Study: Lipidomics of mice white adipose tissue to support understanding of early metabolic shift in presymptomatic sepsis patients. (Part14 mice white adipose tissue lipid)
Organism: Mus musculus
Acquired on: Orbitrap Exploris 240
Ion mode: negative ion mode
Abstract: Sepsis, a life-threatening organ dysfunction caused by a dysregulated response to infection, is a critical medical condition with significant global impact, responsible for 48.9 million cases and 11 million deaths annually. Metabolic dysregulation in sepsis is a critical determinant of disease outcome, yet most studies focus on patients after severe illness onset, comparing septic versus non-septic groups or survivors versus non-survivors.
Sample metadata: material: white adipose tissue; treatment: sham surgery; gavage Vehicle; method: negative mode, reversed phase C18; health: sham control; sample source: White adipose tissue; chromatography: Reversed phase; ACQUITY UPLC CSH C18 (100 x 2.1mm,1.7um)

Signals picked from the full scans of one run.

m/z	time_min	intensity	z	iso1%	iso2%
760.024	2.97	2.9e5	1	73	-
742.134	2.97	1.9e5	1	72	-
255.770	2.97	1.9e5	-	-	-
780.028	2.97	1.8e5	-	-	-
673.150	2.97	1.7e5	-	-	-
378.858	2.97	1.4e5	-	-	-
773.990	2.98	6.2e5	-	-	-
732.023	2.98	4.8e5	-	-	-
796.028	2.99	5.6e5	-	-	-
798.026	2.99	1.8e5	-	-	-
742.051	3.00	6.1e5	-	-	-
991.419	3.01	1.5e5	-	-	-
935.357	3.02	2.3e5	1	71	-
494.104	3.02	1.5e5	-	-	-
492.107	3.02	1.3e5	-	-	-
518.142	3.03	8.3e5	1	25	95
745.117	3.03	6.6e5	1	65	-
954.281	3.03	4.6e5	1	71	74
655.068	3.03	3.3e5	-	-	-
505.172	3.03	3.2e5	-	-	-
964.310	3.03	2.7e5	1	82	-
522.136	3.03	2.3e5	-	-	-
457.298	3.03	1.8e5	-	-	-
748.114	3.03	1.8e5	-	-	-
486.159	3.04	6.1e5	1	23	-
570.210	3.04	3.5e5	1	29	-
480.170	3.04	3.4e5	1	20	-
791.123	3.04	1.9e5	-	-	-
515.201	3.04	1.5e5	-	-	-
632.181	3.04	1.3e5	-	-	-
521.083	3.04	1.2e5	-	-	-
445.275	3.05	7.6e5	1	23	-
723.595	3.05	5.8e5	1	47	-
393.277	3.05	5.2e5	1	33	39
505.051	3.05	5.1e5	1	43	32
490.199	3.05	2.7e5	-	-	-
239.903	3.05	2.3e5	-	-	-
517.277	3.05	2.0e5	1	32	-
305.216	3.05	1.8e5	-	-	-
792.124	3.05	1.7e5	1	78	44
560.182	3.05	1.6e5	-	-	-
587.201	3.05	1.5e5	-	-	-
486.115	3.05	1.5e5	-	-	-
500.228	3.05	1.5e5	-	-	-
651.124	3.05	1.5e5	-	-	-
703.477	3.05	1.4e5	-	-	-
391.096	3.05	1.3e5	-	-	-
421.226	3.06	9.3e5	1	29	-
339.200	3.06	8.2e5	-	-	-
440.155	3.06	7.7e5	1	25	56
594.395	3.06	7.5e5	1	45	12
297.153	3.06	6.9e5	1	23	-
355.158	3.06	6.1e5	1	29	-
219.892	3.06	5.6e5	-	-	-
219.845	3.06	5.2e5	-	-	-
476.085	3.06	5.0e5	1	30	76
229.920	3.06	5.0e5	-	-	-
215.868	3.06	4.8e5	-	-	-
467.190	3.06	4.8e5	1	26	-
255.233	3.06	4.8e5	1	16	-
265.148	3.06	4.7e5	-	-	-
374.132	3.06	4.7e5	1	30	35
221.842	3.06	3.8e5	-	-	-
217.866	3.06	3.4e5	-	-	-
221.025	3.06	3.3e5	-	-	-
677.424	3.06	3.1e5	1	42	-
291.200	3.06	3.0e5	-	-	-
231.917	3.06	2.9e5	-	-	-
205.840	3.06	2.3e5	-	-	-
309.174	3.06	2.3e5	-	-	-
293.179	3.06	2.3e5	-	-	-
431.032	3.06	2.1e5	1	36	22
450.184	3.06	2.0e5	-	-	-
631.077	3.06	1.9e5	-	-	-
712.372	3.06	1.9e5	1	54	66
576.119	3.06	1.8e5	-	-	-
460.213	3.06	1.8e5	-	-	-
223.886	3.06	1.5e5	-	-	-
610.390	3.06	1.5e5	-	-	-
257.819	3.06	1.4e5	-	-	-
229.874	3.06	1.4e5	-	-	-
337.205	3.06	1.3e5	-	-	-
241.947	3.06	1.3e5	-	-	-
255.822	3.06	1.3e5	-	-	-
887.659	3.06	1.2e5	1	57	-
420.068	3.07	1.1e6	1	18	12
417.207	3.07	5.2e5	1	21	-
446.161	3.07	5.0e5	1	28	-
436.132	3.07	4.9e5	1	17	36
221.889	3.07	4.6e5	-	-	-
239.949	3.07	3.4e5	-	-	-
636.338	3.07	3.3e5	1	35	62
225.897	3.07	3.2e5	-	-	-
627.442	3.07	3.0e5	1	45	-
656.395	3.07	2.7e5	1	36	-
414.079	3.07	2.0e5	-	-	-
646.367	3.07	2.0e5	1	47	36
365.884	3.07	2.0e5	-	-	-
389.212	3.07	1.9e5	-	-	-
430.096	3.07	1.8e5	-	-	-
